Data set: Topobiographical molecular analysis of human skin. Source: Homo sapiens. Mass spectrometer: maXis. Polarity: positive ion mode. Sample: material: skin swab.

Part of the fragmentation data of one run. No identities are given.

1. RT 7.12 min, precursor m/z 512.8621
m/z	intensità
105.035	130
133.084	251
177.089	400
275.214	90
285.272	72
349.768	99
372.298	83
393.806	67
406.243	146
414.765	193
415.255	90
439.207	67
477.363	72
479.783	70
499.230	117
504.358	146
511.335	99
512.869	999

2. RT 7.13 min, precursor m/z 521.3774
m/z	intensità
117.088	50
133.086	116
177.089	90
177.111	57
285.279	76
308.218	50
328.255	49
406.246	62
414.759	124
426.244	45
512.870	999
513.372	595
513.874	212
514.377	83
515.346	304
515.849	157
516.358	53
519.363	51

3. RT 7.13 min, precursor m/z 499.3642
m/z	intensità
133.086	137
177.089	172
178.093	56
221.137	52
276.158	48
285.275	77
295.687	42
333.183	41
377.205	92
393.247	62
415.813	63
482.344	52
490.858	834
491.358	382
491.859	114
493.335	466
493.841	140
499.371	999

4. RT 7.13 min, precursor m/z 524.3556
m/z	intensità
133.086	137
177.112	137
265.162	105
414.758	144
415.760	112
505.353	105
512.871	470
513.373	472
513.872	219
515.347	417
515.852	285
516.348	116
521.216	504
521.384	771
521.885	999
522.217	317
522.386	393
524.363	961

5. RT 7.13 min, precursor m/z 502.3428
m/z	intensità
133.086	183
177.093	108
177.110	138
265.164	117
285.279	131
392.752	113
395.227	128
421.188	117
490.857	735
491.361	594
491.860	283
493.335	709
493.837	519
494.336	155
499.371	839
499.872	999
500.373	450
502.350	759

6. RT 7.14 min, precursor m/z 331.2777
m/z	intensità
105.034	302
106.037	57
111.120	49
142.970	52
149.060	999
150.062	148
151.055	52
163.146	47
199.027	57
208.884	52
239.239	54
250.174	49
250.866	64
255.192	59
257.175	54
266.053	72
313.273	139
315.262	57

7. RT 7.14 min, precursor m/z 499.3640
m/z	intensità
133.085	117
177.089	227
178.092	84
285.278	43
377.195	55
392.744	74
395.223	61
395.728	36
482.333	40
483.380	36
490.858	816
491.358	515
491.860	147
493.335	297
493.838	200
496.432	40
497.357	41
499.369	999

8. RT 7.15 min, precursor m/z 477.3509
m/z	intensità
102.065	33
133.086	72
177.115	69
188.103	33
221.137	33
285.240	34
285.274	36
305.747	36
362.223	44
370.736	41
373.214	48
460.328	78
468.844	999
469.345	364
469.845	135
471.321	334
471.825	141
477.357	547

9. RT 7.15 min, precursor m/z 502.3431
m/z	intensità
133.083	253
177.090	348
178.093	122
377.210	131
395.226	168
395.726	139
421.186	148
439.213	151
482.380	305
483.377	235
490.856	470
491.361	421
491.862	311
493.334	552
493.842	276
499.371	999
499.871	668
500.373	447

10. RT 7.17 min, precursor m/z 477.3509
m/z	intensità
102.064	113
111.072	90
133.088	83
135.120	46
213.121	49
228.934	47
285.279	56
362.222	85
373.217	113
465.799	51
468.843	999
469.347	557
469.849	174
470.341	52
471.323	384
471.827	237
475.352	49
477.356	586

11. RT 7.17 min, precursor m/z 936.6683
m/z	intensità
133.093	71
135.117	71
146.089	85
147.117	111
159.085	71
227.124	77
311.216	71
346.251	74
390.283	77
395.359	156
595.339	79
696.054	77
746.195	71
785.091	88
821.610	71
844.378	77
919.638	74
936.682	999

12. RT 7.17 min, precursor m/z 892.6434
m/z	intensità
117.092	14
133.087	30
135.101	9
147.079	9
177.112	17
221.137	12
253.148	8
265.169	11
285.277	12
309.186	13
441.275	10
577.339	10
875.628	77
876.627	32
877.634	10
888.523	10
890.577	10
892.657	999

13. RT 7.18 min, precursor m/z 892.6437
m/z	intensità
133.086	373
177.111	329
180.093	170
197.233	159
227.130	148
285.276	264
329.305	285
330.315	154
353.216	220
435.284	181
441.215	181
455.265	148
679.413	159
875.628	999
876.633	423
889.571	209
889.638	159
890.550	225

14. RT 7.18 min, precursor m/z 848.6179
m/z	intensità
114.138	105
117.091	189
131.070	133
133.084	318
137.133	105
177.109	137
265.164	149
285.279	201
329.300	181
337.207	113
441.278	137
783.493	137
788.580	113
831.602	999
832.608	447
833.613	238
845.559	109
846.390	137

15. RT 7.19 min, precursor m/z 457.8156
m/z	intensità
133.084	271
232.128	106
286.279	93
301.209	115
325.291	117
348.723	100
351.197	141
351.700	141
421.339	102
446.832	574
447.333	592
447.829	325
449.309	999
449.807	475
450.314	111
455.348	555
455.844	156
457.822	908

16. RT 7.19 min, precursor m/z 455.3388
m/z	intensità
141.116	117
177.112	117
221.139	205
232.128	134
285.280	128
340.206	270
351.204	179
405.291	168
435.364	125
438.324	134
439.353	142
446.832	999
447.334	811
447.832	211
449.305	888
449.813	381
453.333	174
455.344	854

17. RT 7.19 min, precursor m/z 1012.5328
m/z	intensità
105.033	203
111.044	592
129.055	393
177.089	999
178.095	177
183.099	164
201.112	871
255.156	243
273.170	164
377.193	283
383.204	150
474.267	150
495.254	225
601.318	239
641.316	164
800.399	150
801.426	278
978.515	212

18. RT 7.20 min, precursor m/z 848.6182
m/z	intensità
117.089	7
133.086	33
177.110	12
221.134	16
265.164	14
285.277	9
309.184	7
329.310	8
353.215	11
407.330	7
441.265	7
589.472	9
636.383	9
831.601	54
832.605	33
833.602	10
846.492	8
848.631	999

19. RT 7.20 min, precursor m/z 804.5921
m/z	intensità
93.070	81
117.090	108
133.086	259
161.118	86
177.106	138
221.133	111
285.278	232
309.194	84
329.304	170
353.221	151
373.329	97
441.264	132
548.320	84
591.357	86
787.577	999
788.577	408
789.574	235
790.574	92

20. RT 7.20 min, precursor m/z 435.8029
m/z	intensità
133.086	187
177.112	136
241.249	87
251.047	107
277.087	100
318.196	80
329.188	224
329.652	70
329.686	80
415.237	87
416.802	151
417.337	112
424.819	241
425.317	139
425.822	146
427.295	999
427.794	428
433.340	87

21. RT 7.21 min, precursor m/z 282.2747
m/z	intensità
111.080	60
114.092	88
125.133	62
128.107	77
135.117	136
149.131	65
163.144	71
165.160	75
170.154	78
177.160	109
191.181	92
212.199	61
226.218	88
247.240	206
248.247	87
265.251	399
266.259	62
282.278	999

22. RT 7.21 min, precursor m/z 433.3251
m/z	intensità
281.256	140
285.238	117
326.702	113
329.186	167
329.302	120
354.167	124
383.327	136
397.348	163
398.343	128
399.315	117
416.304	155
424.819	719
425.314	268
425.813	124
427.295	999
427.796	257
430.377	198
433.330	233

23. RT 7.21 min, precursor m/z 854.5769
m/z	intensità
105.034	203
109.101	108
115.075	171
165.125	68
177.089	152
247.136	87
264.146	70
293.220	68
315.176	111
365.138	68
377.200	92
378.215	68
515.288	162
541.353	73
599.287	106
850.630	165
851.638	97
854.589	999

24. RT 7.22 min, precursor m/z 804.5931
m/z	intensità
133.086	36
177.110	21
221.137	14
241.252	8
265.161	12
285.279	12
309.193	9
329.302	24
337.105	10
353.210	12
417.361	9
473.131	8
591.359	8
787.577	99
788.581	46
789.582	11
801.512	8
804.603	999

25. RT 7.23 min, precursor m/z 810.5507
m/z	intensità
107.086	34
142.937	37
149.096	55
193.133	36
201.112	52
325.216	34
337.112	49
395.212	41
411.248	36
441.278	37
448.044	34
699.436	34
789.595	37
806.610	181
807.616	59
808.514	42
808.586	63
810.562	999

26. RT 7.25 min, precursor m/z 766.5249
m/z	intensità
102.068	30
131.069	24
167.113	24
172.126	25
221.115	27
228.883	29
243.161	27
270.125	24
311.187	24
352.222	24
421.202	28
745.557	31
762.579	99
763.516	27
763.586	52
764.501	28
764.582	50
766.535	999

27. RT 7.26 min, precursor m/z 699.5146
m/z	intensità
123.078	181
133.085	431
161.117	203
163.077	140
177.112	380
221.142	232
223.153	162
265.166	170
285.274	347
309.186	140
323.279	129
329.298	184
330.307	229
353.213	147
377.188	155
503.309	310
696.452	136
699.520	999

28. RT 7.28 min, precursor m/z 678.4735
m/z	intensità
155.083	14
227.128	16
283.268	22
337.104	198
338.104	60
365.135	285
366.140	79
367.142	24
369.296	16
657.508	17
658.506	15
674.531	66
675.529	55
676.431	14
676.533	16
678.484	999

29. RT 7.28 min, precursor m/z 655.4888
m/z	intensità
117.090	135
133.086	477
155.177	145
177.111	868
221.140	181
265.162	339
285.279	335
286.274	128
309.190	158
329.306	493
337.102	197
338.105	177
355.250	145
365.132	125
398.242	122
459.279	322
653.431	125
655.497	999

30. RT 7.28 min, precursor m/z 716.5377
m/z	intensità
123.043	397
135.112	411
145.101	367
177.090	676
189.093	397
223.094	411
265.160	632
301.862	397
309.193	558
336.269	397
377.196	867
422.361	382
504.319	485
699.522	999
700.526	676
702.305	382
712.882	382
713.463	426

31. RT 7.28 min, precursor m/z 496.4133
m/z	intensità
92.057	107
105.036	103
133.084	262
134.105	103
177.093	238
188.102	107
213.115	159
219.071	123
283.175	999
284.179	194
355.289	230
377.194	222
451.345	103
457.340	127
479.389	266
493.315	127
494.328	115
496.419	480

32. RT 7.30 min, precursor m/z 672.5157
m/z	intensità
133.084	32
161.115	32
163.076	21
177.112	44
221.142	20
265.162	32
285.279	36
286.280	31
309.191	23
329.303	25
330.309	28
397.243	27
441.275	21
469.324	21
611.462	39
655.497	193
656.503	78
672.525	999

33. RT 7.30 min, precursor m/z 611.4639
m/z	intensità
133.086	999
134.085	209
161.116	349
177.111	854
178.115	192
197.228	320
221.136	679
241.253	232
265.169	360
266.164	209
285.277	691
309.188	232
329.302	575
371.227	227
415.256	842
431.382	378
567.445	325
593.448	186

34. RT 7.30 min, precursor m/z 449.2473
m/z	intensità
126.096	80
143.106	140
149.050	80
206.046	80
218.104	89
219.128	80
235.115	73
239.147	395
317.072	76
326.670	76
330.258	73
369.296	999
370.304	153
371.297	89
415.331	76
433.328	83
435.368	99
449.247	150

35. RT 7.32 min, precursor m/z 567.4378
m/z	intensità
133.085	492
141.160	159
177.112	434
197.224	171
221.139	162
239.142	113
241.253	119
265.163	119
283.171	128
283.262	104
285.278	513
309.193	278
329.304	165
371.227	290
391.226	104
479.382	104
524.423	116
567.444	999

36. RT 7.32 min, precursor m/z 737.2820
m/z	intensità
101.060	150
105.033	338
123.083	140
151.113	140
177.090	639
204.082	440
232.076	999
233.077	140
250.086	500
251.039	204
299.157	150
362.209	446
365.126	156
378.115	150
378.139	392
379.115	145
379.240	220
422.933	140

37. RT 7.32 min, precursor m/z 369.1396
m/z	intensità
105.033	903
106.038	232
167.001	161
177.088	999
178.098	166
185.010	250
203.020	250
226.049	166
251.061	166
257.070	285
258.074	172
267.264	226
275.078	351
353.302	178
366.139	529
367.147	381
367.211	214
367.288	279

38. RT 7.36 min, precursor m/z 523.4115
m/z	intensità
133.084	230
141.179	76
173.139	93
177.114	109
181.122	73
197.224	138
239.147	95
265.168	95
279.227	149
283.260	121
285.279	261
327.197	84
329.307	90
377.325	81
479.407	81
505.391	81
521.212	999
523.417	261

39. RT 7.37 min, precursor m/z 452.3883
m/z	intensità
133.085	111
177.112	54
239.148	271
240.152	30
285.277	60
329.301	33
435.367	999
436.370	224
437.372	68

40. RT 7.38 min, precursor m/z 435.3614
m/z	intensità
78.100	48
117.088	71
119.085	52
133.085	372
134.089	89
177.112	244
195.124	60
197.225	73
239.147	999
240.150	138
241.254	108
247.167	61
285.276	119
287.239	54
392.345	106
418.809	54
421.287	50
435.366	770

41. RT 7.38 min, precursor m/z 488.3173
m/z	intensità
96.940	63
117.094	58
133.084	63
154.090	60
167.105	65
195.123	140
207.172	60
243.216	78
257.066	103
381.173	68
391.340	999
392.345	240
393.351	65
408.371	125
427.167	85
455.349	80
456.321	60
486.340	78

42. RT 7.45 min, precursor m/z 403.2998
m/z	intensità
101.058	94
107.086	68
164.076	74
165.096	78
171.137	999
172.139	136
178.132	84
187.144	91
212.068	78
214.225	78
247.236	71
294.290	78
333.253	71
365.321	74
383.403	129
387.268	78
400.416	74
401.423	165

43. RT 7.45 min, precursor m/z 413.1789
m/z	intensità
93.072	101
111.047	105
123.067	109
143.089	101
185.131	101
198.127	97
201.112	172
205.191	97
217.139	105
273.028	999
274.029	210
275.036	126
276.075	109
295.248	97
298.246	101
383.358	134
397.333	155
411.356	206

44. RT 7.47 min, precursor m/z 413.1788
m/z	intensità
100.075	51
106.037	51
109.105	51
177.087	98
227.127	49
233.147	49
249.178	51
254.052	51
254.145	49
273.029	413
274.034	78
291.040	74
312.142	57
395.117	55
397.308	63
410.383	51
411.365	76
413.185	999

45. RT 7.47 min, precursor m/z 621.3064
m/z	intensità
105.032	89
109.061	36
111.043	68
177.094	49
190.169	39
233.076	73
309.283	49
395.359	39
399.176	37
411.364	55
417.182	92
431.296	40
455.337	50
484.209	39
605.423	40
618.297	39
619.365	55
621.314	999

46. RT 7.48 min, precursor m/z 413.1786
m/z	intensità
133.101	42
149.094	41
153.054	47
161.135	42
193.083	47
252.055	44
273.029	487
274.031	59
381.328	75
383.256	49
392.316	46
393.351	50
394.402	44
395.367	46
397.325	62
411.280	72
411.359	75
413.182	999

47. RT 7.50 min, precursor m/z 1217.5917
m/z	intensità
177.090	54
183.100	18
201.111	49
202.113	20
377.194	17
401.214	20
402.216	17
599.283	16
641.315	17
745.335	18
799.386	17
841.421	32
895.470	23
1212.653	20
1213.655	60
1214.654	38
1215.664	18
1217.609	999

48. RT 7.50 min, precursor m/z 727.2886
m/z	intensità
251.049	48
337.103	999
337.232	161
338.107	230
338.232	54
339.252	38
413.185	38
723.322	32

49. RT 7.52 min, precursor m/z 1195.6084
m/z	intensità
177.091	999
178.095	168
183.101	157
201.112	453
273.027	193
273.170	494
377.198	665
378.196	160
401.218	293
413.186	616
473.273	252
577.300	163
777.402	215
801.418	225
803.385	176
804.373	176
1177.620	163
1195.623	296

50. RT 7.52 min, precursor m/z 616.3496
m/z	intensità
105.034	167
111.044	82
137.097	68
177.090	386
178.095	70
183.102	80
201.117	62
265.082	93
328.191	90
337.102	70
377.194	999
378.199	333
379.201	58
405.241	74
477.299	68
599.333	228
600.337	191
601.333	62

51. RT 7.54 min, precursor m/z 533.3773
m/z	intensità
141.113	584
142.120	101
145.099	90
275.148	70
309.277	670
310.284	99
313.278	106
452.393	72
524.869	458
525.373	210
525.875	194
526.376	144
527.346	230
527.856	117
528.356	92
530.362	178
531.359	165
533.381	999

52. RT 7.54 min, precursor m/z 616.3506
m/z	intensità
105.034	239
106.034	105
111.044	105
137.101	98
147.115	67
177.091	248
183.097	138
203.013	103
369.191	78
377.194	999
378.199	207
405.234	140
540.448	120
578.314	62
599.331	263
600.339	183
601.329	65
614.418	120

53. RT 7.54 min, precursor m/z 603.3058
m/z	intensità
105.035	176
187.075	105
203.086	105
243.130	130
261.111	146
275.170	117
296.200	117
301.217	105
305.146	121
309.280	155
347.277	109
365.132	213
379.289	113
415.235	113
524.432	113
573.534	105
601.378	192
603.313	999

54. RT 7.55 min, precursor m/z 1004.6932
m/z	intensità
93.070	41
109.104	69
123.115	43
135.113	76
165.091	41
165.132	51
173.092	43
251.036	41
309.279	840
310.282	346
311.281	41
335.154	48
532.369	46
564.683	41
611.902	41
988.680	43
999.592	50
1004.708	999

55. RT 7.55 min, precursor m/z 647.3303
m/z	intensità
142.940	191
149.065	126
177.051	117
211.134	126
239.084	126
243.115	156
244.002	117
261.110	222
337.104	999
338.108	139
351.215	130
365.137	139
437.338	126
527.389	430
528.389	209
601.408	122
611.445	122
645.424	256

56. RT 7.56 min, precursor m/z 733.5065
m/z	intensità
124.084	110
133.084	216
146.092	106
177.113	152
298.229	99
322.208	114
365.134	133
455.354	114
633.468	103
634.456	118
729.472	156
730.466	122
730.563	270
731.435	201
731.451	175
731.490	182
731.565	163
733.517	999

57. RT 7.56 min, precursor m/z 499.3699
m/z	intensità
105.033	133
107.087	212
121.102	145
123.117	130
163.151	155
175.148	174
177.090	196
187.147	152
189.163	512
191.178	345
249.186	300
379.331	126
382.286	136
439.354	414
467.328	164
496.338	145
497.364	199
499.377	999

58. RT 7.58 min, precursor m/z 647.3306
m/z	intensità
189.161	290
195.136	196
239.085	385
261.106	263
269.178	189
309.124	196
335.174	230
337.102	466
337.272	297
439.353	236
459.345	189
527.391	999
528.394	371
529.400	209
543.383	257
567.380	250
629.461	257
629.840	203

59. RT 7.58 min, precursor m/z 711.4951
m/z	intensità
133.085	122
177.112	220
199.125	90
221.137	94
267.114	84
283.264	139
333.186	80
365.134	381
366.139	567
367.144	145
377.199	77
628.500	73
633.454	112
694.515	73
702.990	75
706.500	84
709.337	98
711.502	999

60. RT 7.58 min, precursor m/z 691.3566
m/z	intensità
105.034	143
133.085	265
142.937	189
195.058	176
221.137	265
239.084	222
276.154	222
313.308	212
377.206	156
571.417	999
572.426	166
589.435	222
659.459	163
680.976	355
681.481	269
681.983	149
683.958	206
689.490	703
